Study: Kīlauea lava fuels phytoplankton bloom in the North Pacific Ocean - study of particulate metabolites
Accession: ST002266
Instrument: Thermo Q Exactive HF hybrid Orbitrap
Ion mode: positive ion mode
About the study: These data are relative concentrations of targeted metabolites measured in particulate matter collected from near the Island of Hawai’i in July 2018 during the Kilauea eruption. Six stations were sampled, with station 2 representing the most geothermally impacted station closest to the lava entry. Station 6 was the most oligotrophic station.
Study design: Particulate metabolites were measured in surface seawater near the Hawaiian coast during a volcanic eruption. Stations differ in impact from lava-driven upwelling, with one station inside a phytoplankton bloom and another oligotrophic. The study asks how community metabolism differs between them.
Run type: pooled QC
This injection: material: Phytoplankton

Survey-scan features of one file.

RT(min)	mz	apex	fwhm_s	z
3.06	99.5316	4.2e5	217	-
3.07	197.0969	1.1e5	4	-
3.07	172.9962	3.9e4	7	-
3.08	111.0920	2.0e5	1	-
3.08	241.1484	3.8e4	4	-
3.08	216.0962	1.4e5	17	-
3.08	222.6188	4.3e4	12	-
3.09	196.0907	5.4e5	4	1
3.09	150.0852	5.1e5	4	1
3.09	218.0726	1.0e5	4	1
3.10	145.0001	7.6e4	170	-
3.10	178.0801	4.5e4	4	-
3.11	100.0332	4.9e4	52	-
3.11	214.1162	4.2e4	5	-
3.11	195.0845	3.1e4	4	-
3.11	157.0859	5.5e4	8	-
3.11	213.2834	5.3e4	17	-
3.11	214.9000	5.2e4	4	-
3.12	99.0141	7.1e4	4	-
3.12	119.0857	3.9e4	9	-
3.12	185.1169	3.1e4	32	-
3.13	111.5222	5.0e4	6	-
3.13	273.9547	3.6e4	128	-
3.13	101.5280	3.2e4	17	-
3.15	222.0985	3.1e4	4	-
3.16	99.0141	8.4e4	8	-
3.16	157.0857	4.8e4	1	-
3.18	116.0022	3.8e5	321	-
3.18	157.0858	5.1e4	2	-
3.19	439.1015	5.2e4	5	-
3.20	157.0859	4.9e4	2	-
3.20	273.1268	4.7e4	143	-
3.24	243.2068	3.1e5	4	1
3.24	171.1015	4.3e4	24	-
3.25	214.1151	4.3e4	8	-
3.27	111.5220	4.1e4	5	-
3.28	111.0205	4.2e5	3	-
3.28	123.0442	3.6e4	20	-
3.29	99.0139	6.2e4	3	-
3.33	99.0141	6.9e4	2	-
3.34	157.0859	5.9e4	5	-
3.35	111.5221	4.4e4	5	-
3.38	188.5633	2.2e5	3	-
3.39	235.1691	6.5e4	13	-
3.39	186.1853	5.6e4	7	-
3.39	196.5497	4.6e4	8	-
3.39	315.0953	3.8e4	14	-
3.39	231.1161	6.6e5	13	1
3.39	259.1475	4.9e5	18	1
3.39	339.0686	3.2e5	19	1
3.39	215.0895	3.1e5	16	-
3.39	279.1591	1.3e5	17	-
3.39	255.0110	1.1e5	13	-
3.39	167.5484	1.0e5	8	-
3.39	354.0331	1.0e5	13	-
3.39	184.5398	8.2e4	7	-
3.39	316.0526	7.0e4	11	-
3.39	228.1051	6.7e4	22	-
3.39	274.0895	6.6e4	3	-
3.39	317.0910	6.3e4	12	-
3.39	213.2834	6.1e4	13	-
3.39	172.1525	5.7e4	13	-
3.39	171.1015	4.5e4	11	-
3.39	119.0857	4.2e4	16	-
3.39	198.1853	4.0e4	10	-
3.39	200.0376	3.7e4	7	-
3.39	252.0453	3.2e4	18	-
3.40	176.5537	5.6e5	13	-
3.40	149.0234	4.9e5	70	-
3.40	215.0867	1.6e5	16	-
3.40	199.1805	9.8e4	11	-
3.40	142.9963	7.1e4	17	-
3.40	187.1263	6.3e4	5	-
3.40	274.1219	4.1e4	10	-
3.40	329.0397	4.1e4	18	-
3.40	237.0005	3.9e4	7	-
3.40	177.5516	3.2e4	9	-
3.40	168.5649	6.9e4	6	-
3.40	279.0303	3.9e4	21	-
3.40	111.5379	3.4e4	20	-
3.40	165.0458	3.2e4	10	-
3.41	262.0495	6.8e4	13	-
3.42	228.2322	5.9e4	7	-
3.42	298.0419	5.3e4	12	-
3.42	185.1160	3.2e4	18	-
3.42	142.0038	1.0e5	19	-
3.43	391.0304	3.8e4	24	-
3.43	157.0856	3.7e4	2	-
3.43	222.6186	5.7e4	9	-
3.44	92.5228	6.7e4	191	-
3.45	158.0029	7.6e5	12	-
3.45	171.1015	3.9e4	10	-
3.45	119.0854	3.2e4	1	-
3.45	99.0141	7.9e4	8	-
3.45	157.0856	5.3e4	3	-
3.47	119.0856	3.7e4	5	-
3.48	111.5221	4.6e4	6	-
3.49	112.5199	3.2e4	3	-
3.49	230.0846	3.1e4	86	-
3.49	181.0716	3.7e4	10	-
3.50	255.9442	6.8e4	160	-
3.50	267.2066	4.1e4	4	-
3.50	172.9963	4.5e4	27	-
3.51	111.5220	4.0e4	2	-
3.52	157.0859	4.6e4	5	-
3.53	130.0081	4.6e5	397	-
3.54	195.0877	5.4e4	222	-
3.55	216.0949	1.6e5	10	-
3.55	111.5217	3.8e4	3	-
3.55	119.0856	3.6e4	3	-
3.55	111.5380	3.3e4	14	-
3.57	188.5634	1.8e5	40	-
3.57	222.6207	4.3e4	4	-
3.58	163.0390	7.8e4	4	-
3.58	99.0141	6.7e4	4	-
3.58	265.1911	4.8e4	4	-
3.58	157.0859	5.4e4	3	-
3.58	251.1853	3.3e4	9	-
3.59	216.0962	1.4e5	9	-
3.59	111.5221	5.2e4	3	-
3.60	120.0238	8.1e5	2	-
3.61	304.0141	5.7e4	5	-
3.62	234.9926	2.0e5	4	-
3.62	259.0165	1.2e5	4	-
3.62	276.0192	1.2e5	4	-
3.62	339.0188	4.4e4	3	-
3.62	120.0238	7.8e5	6	-
3.62	243.0441	4.3e5	4	1
3.62	226.0454	1.9e5	4	1
3.62	262.9875	1.8e5	4	-
3.62	234.0342	1.5e5	4	-
3.62	249.0614	1.1e5	4	-
3.62	227.0666	8.0e4	4	-
3.62	284.0706	6.7e4	4	-
3.62	123.0442	6.1e4	6	-
3.62	224.0498	5.4e4	5	-
3.62	222.6193	5.0e4	11	-
3.62	433.0295	5.0e4	29	-
3.62	206.0393	4.3e4	4	-
3.62	202.0175	4.1e4	5	-
3.62	119.0857	3.6e4	8	-
3.62	289.0495	3.5e4	4	-
3.62	248.0229	3.2e4	3	-
3.63	220.0281	9.1e4	4	-
3.63	213.2836	4.8e4	5	-
3.63	214.8998	4.8e4	4	-
3.63	432.2805	7.1e5	4	1
3.63	105.0339	6.0e4	6	-
3.64	415.2538	9.2e4	4	-
3.64	157.0857	5.6e4	2	-
3.64	460.3117	5.6e4	4	-
3.64	437.2359	5.5e4	3	-
3.65	214.0640	4.2e4	8	-
3.65	98.0140	3.6e4	24	-
3.68	111.5221	6.4e4	2	-
3.68	206.0448	4.2e4	5	-
3.69	214.9001	4.2e4	5	-
3.70	108.0578	8.2e4	303	-
3.70	157.0859	5.0e4	7	-
3.71	120.0238	7.7e5	3	-
3.71	141.9834	7.5e4	24	-
3.71	111.5218	4.2e4	3	-
3.73	233.9667	6.6e4	192	-
3.73	446.2598	6.4e4	3	-
3.73	99.0140	5.5e4	2	-
3.73	171.1015	4.0e4	9	-
3.73	231.9708	3.5e4	197	-
3.74	158.0029	7.5e5	42	-
3.74	239.0890	1.2e5	3	-
3.74	217.1070	4.2e5	4	1
3.74	111.9847	1.3e5	333	-
3.74	234.1336	9.1e4	4	-
3.74	173.0808	9.0e4	4	-
3.74	262.1649	8.0e4	4	-
3.75	119.0857	3.5e4	4	-
3.76	171.1014	3.1e4	3	-
3.77	120.0238	7.2e5	3	-
3.77	111.0920	7.6e4	1	-
3.78	222.6199	4.4e4	12	-
3.78	111.5380	4.2e4	9	-
3.78	171.1015	3.5e4	5	-
3.79	111.5220	4.8e4	3	-
3.80	99.0141	5.5e4	4	-
3.81	460.2391	3.9e4	3	-
3.82	216.0963	1.1e5	19	-
3.82	120.0238	6.9e5	2	-
3.82	119.0857	3.7e4	4	-
3.84	214.9002	3.5e4	12	-
3.85	157.0858	4.6e4	2	-
3.87	157.0857	3.8e4	1	-
3.88	120.0238	6.5e5	2	-
3.88	149.9561	3.0e4	21	-
3.89	111.0206	5.7e5	32	-
3.89	151.0914	5.1e4	3	-
3.89	159.0652	4.6e4	4	-
3.90	236.1128	8.1e4	3	-
3.90	183.0782	6.6e4	4	-
3.90	119.0858	3.9e4	9	-
3.90	120.0238	7.2e5	3	-
3.90	156.9907	2.5e5	17	-
